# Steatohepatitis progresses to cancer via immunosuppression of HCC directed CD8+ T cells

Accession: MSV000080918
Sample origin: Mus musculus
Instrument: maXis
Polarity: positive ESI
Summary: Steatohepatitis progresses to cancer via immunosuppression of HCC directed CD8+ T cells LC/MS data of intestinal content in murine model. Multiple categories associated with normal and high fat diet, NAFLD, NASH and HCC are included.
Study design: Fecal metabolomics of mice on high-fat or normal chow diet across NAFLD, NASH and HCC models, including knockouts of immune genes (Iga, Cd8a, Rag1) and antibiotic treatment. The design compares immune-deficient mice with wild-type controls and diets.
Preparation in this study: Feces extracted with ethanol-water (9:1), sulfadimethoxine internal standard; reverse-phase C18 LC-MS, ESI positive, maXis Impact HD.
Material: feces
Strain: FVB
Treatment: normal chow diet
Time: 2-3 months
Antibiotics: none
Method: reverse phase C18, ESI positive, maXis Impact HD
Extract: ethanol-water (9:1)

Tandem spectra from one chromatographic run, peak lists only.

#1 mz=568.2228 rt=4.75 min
393.208 247
411.220 509
412.226 83
429.230 260
430.224 62
447.241 254
465.248 63
466.253 41
527.195 456
528.206 106
545.208 999
546.201 140
547.215 50
565.342 66

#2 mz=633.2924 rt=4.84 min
147.112 117
206.084 130
289.159 192
313.119 134
418.178 114
419.182 121
420.193 114
460.190 149
461.197 117
462.209 119
493.212 114
536.237 151
588.337 114
599.253 119
601.266 399
602.262 158
631.357 158
633.293 999

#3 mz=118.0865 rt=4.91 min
115.055 126
118.086 999

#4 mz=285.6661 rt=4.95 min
96.089 141
147.118 138
157.070 143
178.098 206
187.107 141
197.106 159
206.110 344
211.113 164
215.121 383
219.128 156
224.125 686
233.128 929
242.135 999
251.139 610
252.147 154
260.145 352
272.157 848
274.152 329

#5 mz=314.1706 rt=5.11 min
85.029 450
91.054 475
95.084 425
137.127 412
140.854 599
170.989 525
235.113 462
279.241 875
280.266 450
282.063 400
282.155 712
291.157 675
292.202 412
303.164 999
310.677 675
311.151 812
311.169 675
312.161 599

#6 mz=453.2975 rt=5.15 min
109.101 426
121.099 504
133.101 408
147.115 530
163.152 469
173.129 999
175.151 426
187.148 877
191.106 539
201.163 869
215.179 399
223.152 504
407.298 504
435.319 478
438.224 426
439.316 426
451.250 460
451.285 495

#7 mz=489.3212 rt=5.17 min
159.116 494
163.149 573
173.131 598
175.148 483
177.161 655
191.144 455
197.133 444
201.164 362
408.299 376
425.303 652
426.303 444
453.299 566
471.302 598
476.293 430
477.291 405
487.267 462
487.306 469
489.326 999

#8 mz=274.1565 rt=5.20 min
95.088 306
127.033 183
159.118 317
174.131 177
186.093 166
193.040 247
206.124 236
207.068 193
213.766 177
215.109 220
219.120 166
224.126 999
233.129 467
240.070 199
242.136 177
260.153 236
263.148 634
272.144 199

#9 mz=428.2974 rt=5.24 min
131.088 65
147.118 162
161.099 61
205.165 97
249.191 89
253.184 92
282.708 61
311.190 74
351.211 125
353.237 70
373.282 60
389.272 89
393.274 98
409.315 61
417.254 70
426.218 73
426.272 195
428.298 999

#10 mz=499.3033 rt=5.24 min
145.100 738
159.116 601
161.133 564
169.101 601
173.131 579
185.135 550
205.157 883
219.143 832
373.267 521
421.313 514
453.299 999
457.331 825
462.261 912
464.288 680
481.307 709
485.318 579
497.284 644
497.327 535

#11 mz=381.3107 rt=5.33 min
147.115 179
154.125 106
167.055 122
185.120 112
191.145 163
196.151 106
328.254 112
342.739 109
346.262 189
355.667 109
361.323 118
363.299 999
364.299 247
365.312 240
379.119 125
379.242 535
379.285 381
379.335 135

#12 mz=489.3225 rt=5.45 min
119.085 327
133.101 257
149.132 257
161.131 346
173.133 245
187.144 544
245.153 255
379.298 257
425.302 416
443.322 472
451.278 404
453.297 493
469.295 245
469.332 272
471.308 342
487.308 337
487.337 510
489.326 999

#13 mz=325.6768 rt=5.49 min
173.130 159
178.089 159
184.101 167
193.087 154
209.107 249
219.142 201
229.087 171
257.126 197
264.138 270
284.224 197
291.154 918
303.164 999
303.667 223
305.175 171
314.169 532
314.667 780
314.707 163
323.175 493

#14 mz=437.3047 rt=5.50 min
130.085 123
139.077 113
159.120 147
163.150 129
166.093 147
175.148 346
187.149 196
189.164 150
201.165 169
217.160 144
257.156 215
355.233 113
395.256 156
396.322 135
404.273 135
435.223 162
435.289 300
437.310 999

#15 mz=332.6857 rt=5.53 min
175.930 268
201.013 186
218.149 360
223.115 240
230.163 191
235.769 197
240.149 715
248.145 218
249.151 431
262.139 279
271.145 999
272.134 240
280.148 972
289.157 693
290.169 213
312.178 202
318.720 186
331.141 186

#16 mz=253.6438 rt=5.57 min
95.086 275
160.072 197
161.079 239
196.100 245
197.115 191
199.069 209
203.062 227
206.101 197
206.122 239
212.109 215
215.120 317
224.125 999
233.120 359
240.124 275
241.131 215
242.132 269
246.989 209
251.139 305

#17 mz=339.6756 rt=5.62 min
305.149 252
316.659 999
317.163 306
317.660 111
328.166 158
328.670 81
329.171 44

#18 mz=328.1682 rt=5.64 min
110.098 165
125.096 226
155.142 160
203.129 198
253.130 193
258.079 160
266.154 146
291.155 160
298.128 273
303.177 273
305.149 174
308.262 203
310.126 155
314.668 174
316.660 999
317.157 579
325.154 273
328.172 189

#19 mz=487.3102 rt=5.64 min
119.085 269
135.118 309
145.101 373
157.104 289
159.115 257
163.150 269
173.132 301
175.095 257
189.168 437
191.113 337
201.165 365
213.166 277
233.160 417
425.305 361
469.296 265
471.313 357
485.325 530
487.309 999

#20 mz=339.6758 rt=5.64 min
123.115 46
145.052 47
147.117 47
176.061 47
185.142 49
270.142 50
273.144 57
305.154 359
308.126 58
316.661 999
317.163 386
317.658 53
318.288 47
319.155 49
328.170 264
328.670 98
329.167 101
337.233 50

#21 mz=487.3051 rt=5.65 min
147.117 380
173.134 487
187.149 356
199.147 366
215.145 366
439.314 341
441.341 341
451.288 443
453.301 453
455.330 361
467.310 482
469.288 599
469.322 424
471.313 434
484.330 414
485.289 517
485.322 556
487.309 999

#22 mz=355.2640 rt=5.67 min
93.068 107
109.098 115
133.099 82
145.104 114
147.118 175
181.168 82
185.133 115
187.144 91
199.141 98
213.163 77
235.170 171
245.153 78
249.183 77
335.219 90
338.263 114
339.291 91
353.224 189
355.261 999

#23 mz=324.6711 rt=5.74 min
107.084 288
119.088 239
161.128 253
227.136 229
232.129 512
236.748 312
241.135 288
249.109 224
251.161 244
261.066 244
262.152 273
263.851 244
272.132 999
280.157 224
281.138 331
283.164 273
315.121 341
315.190 224

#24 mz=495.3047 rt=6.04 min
85.026 334
86.033 163
119.087 157
123.042 464
124.046 163
135.112 112
149.096 136
333.243 585
361.192 115
375.206 148
407.032 118
433.204 121
435.274 142
441.331 145
478.400 112
492.330 204
493.341 210
495.308 999

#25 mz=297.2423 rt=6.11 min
81.070 528
95.086 351
109.101 187
119.087 115
121.100 247
123.117 156
137.098 89
137.128 91
147.116 156
161.132 221
195.137 104
209.156 86
261.222 312
262.228 119
278.234 140
279.232 999
280.238 190
297.240 759

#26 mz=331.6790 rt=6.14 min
121.102 108
147.114 109
239.136 88
247.142 93
252.134 88
256.133 90
270.139 152
279.146 129
279.231 329
297.244 153
309.171 106
317.670 215
318.167 125
320.170 999
320.669 416
322.167 108
329.174 240
329.679 111

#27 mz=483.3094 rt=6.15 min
119.086 399
145.101 261
159.121 272
161.132 340
173.135 292
175.145 250
185.135 267
203.143 429
229.157 222
235.170 292
419.305 205
421.304 250
437.296 230
438.302 216
465.297 351
480.345 373
481.300 208
483.304 999

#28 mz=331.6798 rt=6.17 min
95.085 306
109.102 230
135.114 236
239.141 300
248.146 263
270.139 966
271.141 336
279.142 753
279.235 460
280.145 303
288.148 569
298.159 216
305.109 250
309.164 336
320.173 999
320.668 360
322.165 220
329.174 366

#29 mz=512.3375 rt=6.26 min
81.067 36
173.131 37
254.161 22
276.172 23
284.176 25
333.216 22
343.251 26
346.141 24
349.287 23
411.315 23
447.236 26
455.322 29
475.270 33
482.289 46
494.285 33
494.316 32
509.282 34
512.336 999

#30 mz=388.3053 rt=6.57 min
86.056 114
90.053 78
114.092 114
115.092 81
131.119 157
132.043 81
132.066 299
147.099 71
174.062 116
215.031 76
259.205 180
341.319 89
341.422 99
346.714 83
372.168 76
386.130 78
386.239 91
388.302 999

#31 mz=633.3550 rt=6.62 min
85.028 67
86.096 52
122.028 37
143.085 28
173.096 28
175.155 33
183.147 34
192.144 30
247.146 28
260.212 45
318.298 45
441.362 39
474.793 40
504.312 36
536.245 53
537.232 64
631.402 44
633.358 999

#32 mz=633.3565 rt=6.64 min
76.025 69
81.069 134
95.083 81
157.046 63
282.173 53
300.286 55
318.297 216
423.360 78
469.158 62
536.244 65
563.316 59
573.863 53
622.342 61
625.368 69
630.337 74
631.427 97
631.490 75
633.357 999

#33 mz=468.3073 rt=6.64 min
104.105 202
124.999 159
160.122 202
161.135 165
180.133 132
184.073 999
184.145 129
202.112 159
203.142 182
205.166 152
209.129 172
233.147 179
438.893 139
451.304 241
452.277 156
452.325 156
453.296 172
466.329 334

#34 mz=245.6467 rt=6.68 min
81.070 128
85.063 120
93.067 91
107.084 120
121.100 99
124.032 99
143.003 87
150.131 136
160.085 91
171.086 116
175.159 145
178.102 268
184.094 310
211.090 132
216.017 178
225.135 999
234.140 549
234.826 95

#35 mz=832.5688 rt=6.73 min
299.259 999
300.261 184
437.194 250
438.194 61
440.276 628
441.279 148

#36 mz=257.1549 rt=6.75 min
83.084 124
150.064 136
161.075 110
170.079 140
171.034 110
184.094 118
185.053 136
187.099 164
204.108 115
207.122 111
216.127 156
225.133 704
229.075 118
233.128 324
234.138 999
243.141 141
246.145 327
255.151 122

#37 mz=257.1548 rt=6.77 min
93.071 93
107.087 119
123.116 89
143.052 101
167.042 104
184.094 104
187.098 69
216.125 78
221.089 84
224.120 101
225.132 652
233.134 153
234.139 999
237.146 134
239.180 73
243.142 235
246.147 265
255.154 121

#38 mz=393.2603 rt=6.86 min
115.088 49
123.123 52
132.070 87
139.051 106
149.032 67
150.027 46
151.074 49
182.016 48
190.130 60
241.205 69
269.124 55
269.182 58
315.760 54
357.243 60
357.277 54
391.297 136
391.327 184
393.258 999

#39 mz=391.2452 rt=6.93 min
85.050 35
132.067 176
134.075 46
137.129 39
149.024 79
152.092 46
167.044 40
233.070 49
269.120 40
275.089 38
312.948 35
328.164 42
350.074 41
354.286 58
368.240 39
381.201 36
389.219 81
391.247 999

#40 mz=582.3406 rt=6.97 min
128.050 50
133.098 42
146.061 357
174.054 190
192.066 999
193.068 105
198.061 52
221.157 43
245.156 44
300.266 64
355.262 384
356.268 72
562.305 69
564.329 46
565.314 48
579.364 110
580.445 56
582.343 60

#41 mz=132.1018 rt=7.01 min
86.097 371
114.093 159
126.050 110
132.103 999

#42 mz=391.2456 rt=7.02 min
95.058 20
131.085 22
132.068 19
149.025 37
150.057 26
157.103 24
223.165 24
225.168 22
234.151 27
291.124 23
317.130 26
333.087 33
333.689 21
351.339 20
354.303 36
367.728 20
389.262 131
391.247 999

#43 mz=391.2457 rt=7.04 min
98.082 24
116.071 24
131.118 20
134.029 43
149.010 46
201.006 21
202.179 34
270.755 23
302.097 21
311.136 25
323.848 30
329.219 28
366.650 21
381.407 21
383.083 25
389.169 28
389.258 52
391.245 999

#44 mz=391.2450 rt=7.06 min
127.050 19
136.065 25
167.034 20
175.115 22
184.076 20
239.129 18
299.042 22
301.934 18
322.246 20
329.183 42
333.213 18
338.185 19
339.673 27
345.147 19
360.703 18
383.233 21
389.260 33
391.246 999

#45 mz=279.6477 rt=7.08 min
79.048 101
86.097 208
104.106 150
125.002 195
136.928 117
154.940 99
162.945 145
166.063 112
180.960 114
181.024 234
181.124 109
184.075 864
190.965 174
238.110 93
240.098 999
249.124 117
263.233 114
267.156 138

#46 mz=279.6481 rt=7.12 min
86.093 375
93.070 221
109.099 255
121.099 503
136.932 623
137.060 268
149.025 523
166.979 255
172.951 282
184.073 469
192.087 228
219.218 288
228.978 490
233.136 215
240.101 999
253.806 215
267.134 241
268.168 241

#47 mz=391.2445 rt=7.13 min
86.095 30
130.067 31
149.026 28
151.060 41
159.124 28
167.068 41
177.176 32
193.133 35
223.120 35
321.188 29
332.286 38
343.690 30
347.206 86
349.311 33
354.270 39
358.702 40
371.185 31
391.247 999

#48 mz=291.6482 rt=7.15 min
86.094 219
97.056 292
104.108 244
117.072 227
124.999 333
131.008 252
149.014 268
155.012 219
169.052 276
182.992 227
184.080 455
186.046 211
186.093 284
191.112 300
217.079 211
232.139 292
240.102 999
283.146 479

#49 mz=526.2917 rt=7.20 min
107.084 95
122.075 93
131.084 97
184.072 263
185.076 141
186.076 130
260.229 103
385.279 368
386.279 143
403.682 105
482.330 161
503.334 161
504.347 122
508.277 250
521.348 139
523.346 432
524.271 143
526.288 999

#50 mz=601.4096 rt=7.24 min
187.150 124
189.164 303
191.180 287
201.165 129
203.181 999
204.183 122
217.196 172
393.232 117
393.350 234
411.242 115
559.325 141
577.337 470
578.332 120
595.355 201
596.357 170
599.368 100
599.409 119
601.404 556

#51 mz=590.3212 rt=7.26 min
104.105 192
146.984 76
184.076 72
283.290 42
293.097 50
313.276 46
392.257 42
407.262 44
409.670 49
421.206 46
489.666 43
514.273 46
514.734 45
531.249 390
532.258 103
534.313 57
587.326 83
590.318 999

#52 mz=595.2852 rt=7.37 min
126.025 147
159.120 110
184.073 147
225.171 126
283.020 431
300.287 222
337.257 268
338.255 107
339.290 107
462.266 434
480.281 217
498.288 166
545.735 107
561.251 112
574.538 131
592.410 179
593.362 107
595.286 999

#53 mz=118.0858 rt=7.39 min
117.058 66
117.076 42
118.063 123
118.085 999
118.116 51

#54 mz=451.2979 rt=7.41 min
282.278 92
313.273 999
314.277 106
393.233 55
436.278 129
451.302 40

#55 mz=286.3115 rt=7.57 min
83.088 71
95.087 55
136.932 113
147.117 82
180.954 93
184.076 86
190.961 93
207.138 73
213.979 58
216.119 73
247.084 73
247.113 64
254.008 58
268.255 66
268.298 999
269.133 73
269.301 217
277.166 71

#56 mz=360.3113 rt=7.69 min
98.061 170
102.052 121
264.267 498
265.250 321
265.269 266
279.234 116
282.281 878
283.282 145
296.292 128
300.293 118
306.274 116
324.289 185
340.315 113
342.244 121
342.303 999
343.299 128
358.325 385
360.308 863

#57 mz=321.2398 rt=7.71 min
109.103 47
123.080 69
129.063 44
131.094 57
151.112 47
159.113 55
230.124 46
263.272 51
273.142 44
276.891 54
291.181 51
297.191 51
301.217 83
303.017 54
305.301 96
319.220 243
319.709 60
321.238 999

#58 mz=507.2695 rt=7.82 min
125.000 19
176.991 68
184.076 109
195.003 162
195.104 21
269.042 60
313.270 99
365.306 50
366.311 20
376.148 21
390.206 23
415.216 26
504.292 19
504.337 67
504.792 48
505.249 21
505.304 44
507.269 999

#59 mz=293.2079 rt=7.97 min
112.991 104
116.060 91
125.089 89
151.109 89
156.141 70
171.119 70
172.949 125
173.037 89
179.143 91
182.786 110
184.075 63
185.141 68
235.169 65
261.147 91
264.883 83
277.219 386
278.235 102
293.211 999

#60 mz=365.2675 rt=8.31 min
81.072 77
85.048 56
88.076 40
99.116 88
137.108 45
149.018 60
150.114 62
240.115 45
251.204 54
280.191 62
343.238 42
345.316 77
346.287 39
346.328 82
348.229 52
363.251 488
363.338 383
365.266 999

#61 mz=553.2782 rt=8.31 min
147.116 52
158.087 72
293.194 46
354.207 48
421.200 93
435.204 50
466.263 50
479.235 63
507.239 57
509.251 89
510.268 57
520.252 57
525.275 46
535.274 117
537.310 44
550.314 45
551.296 60
553.279 999

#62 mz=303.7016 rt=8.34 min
81.072 99
97.991 140
145.102 82
154.941 96
172.955 100
188.871 59
199.148 90
210.977 70
211.207 57
241.196 83
254.170 68
260.172 100
272.186 119
281.186 198
283.191 82
292.195 999
292.696 374
301.696 76

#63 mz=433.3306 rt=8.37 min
149.097 104
159.098 101
164.080 107
255.208 247
256.219 123
271.208 154
271.231 118
272.214 222
273.221 556
274.227 258
283.245 149
354.203 104
413.307 168
415.322 255
425.277 123
431.270 157
431.322 629
433.335 999

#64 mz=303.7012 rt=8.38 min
97.995 46
121.102 50
179.062 55
227.178 54
260.171 71
272.178 83
280.895 45
281.188 91
289.688 87
292.194 999
292.695 572
294.695 63
299.674 41
301.196 99
303.698 54

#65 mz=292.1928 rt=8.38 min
104.108 107
125.057 119
137.137 138
147.116 119
161.133 172
171.004 115
218.973 130
254.953 126
260.173 126
262.165 115
270.128 107
272.139 134
274.131 111
279.811 153
280.692 237
281.193 222
289.694 111
292.193 999

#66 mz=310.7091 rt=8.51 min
93.068 85
97.989 95
110.060 52
205.144 48
231.161 134
240.161 357
249.168 264
264.268 69
292.194 56
292.263 999
293.267 210
296.703 44
299.202 801
299.703 270
300.198 74
308.172 44
308.203 227
308.707 182

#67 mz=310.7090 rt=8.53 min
116.004 90
135.117 190
157.032 98
175.149 112
231.159 359
240.165 376
249.168 434
258.174 113
278.695 94
290.199 109
292.262 851
293.269 296
296.700 94
297.198 104
299.206 999
299.704 472
300.201 138
308.201 357

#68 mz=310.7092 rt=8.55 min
97.991 58
116.003 50
135.119 55
172.199 46
175.148 53
231.158 164
240.166 405
249.170 135
258.178 54
264.269 62
287.695 168
292.264 403
293.269 132
296.695 97
299.203 999
299.705 342
308.206 171
310.710 55

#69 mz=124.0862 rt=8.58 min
123.053 192
123.092 133
124.039 792
124.086 999
124.110 48

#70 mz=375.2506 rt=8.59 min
88.051 45
91.049 53
107.089 71
120.083 98
134.072 69
146.100 58
149.098 63
151.110 53
154.132 56
156.088 54
234.140 100
255.100 60
285.224 149
340.009 53
353.868 62
373.297 82
373.333 71
375.250 999

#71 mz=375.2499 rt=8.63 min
81.069 46
109.098 85
131.073 64
149.055 67
188.153 48
197.075 50
219.146 81
236.160 60
285.213 64
294.170 64
298.300 50
331.203 48
354.211 54
359.331 54
368.197 58
373.196 96
373.255 62
375.248 999

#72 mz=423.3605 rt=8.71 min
95.086 118
109.101 178
119.086 152
135.116 143
147.120 161
149.134 241
159.116 120
173.132 236
183.041 163
185.134 138
189.164 205
201.168 154
215.182 143
325.258 158
361.312 170
407.337 174
421.291 196
423.359 999

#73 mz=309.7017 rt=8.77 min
97.990 77
219.168 63
239.159 195
241.162 70
245.193 84
248.166 176
286.686 146
292.258 132
295.697 120
296.184 69
298.194 999
298.693 443
299.198 182
299.706 100
300.193 165
307.199 184
307.706 248
309.705 85

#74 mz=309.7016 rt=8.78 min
95.087 166
97.989 130
123.114 91
239.156 436
240.160 149
247.240 122
248.161 190
257.172 135
266.177 194
286.687 139
287.686 110
292.264 112
298.192 999
298.694 467
299.200 165
299.699 137
307.196 254
307.699 211
